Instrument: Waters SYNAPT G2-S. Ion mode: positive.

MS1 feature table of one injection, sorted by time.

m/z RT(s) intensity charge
909.246 19 1.0e3 -
981.256 22 1.7e3 -
950.265 22 1.1e3 1
949.263 27 1.9e3 -
252.032 27 9.4e2 -
486.493 28 1.1e3 1
948.266 28 1.9e3 -
1056.277 29 1.3e3 -
1129.296 30 9.4e2 -
1023.282 30 1.3e3 -
1129.288 32 1.2e3 -
981.257 37 1.9e3 -
874.250 37 9.4e2 1
1130.290 38 1.0e3 1
980.257 38 1.9e3 -
761.207 39 1.1e3 -
1057.272 39 9.6e2 -
909.239 40 1.0e3 -
1095.301 41 9.3e2 -
907.240 41 2.3e3 -
1023.281 41 1.3e3 -
1097.298 42 9.8e2 -
305.297 49 1.1e3 -
1023.281 49 9.5e2 1
160.047 49 1.6e3 -
949.270 49 9.8e2 -
1056.272 50 1.4e3 1
131.014 50 1.8e3 1
1129.291 51 1.2e3 -
981.261 52 1.5e3 -
874.248 52 1.2e3 -
486.493 53 1.0e3 -
1128.296 53 1.1e3 -
1023.287 53 9.5e2 -
1022.282 56 1.2e3 -
334.331 56 9.9e2 -
1128.291 56 9.8e2 -
1055.273 60 1.3e3 -
1130.290 61 9.7e2 -
761.204 62 1.1e3 -
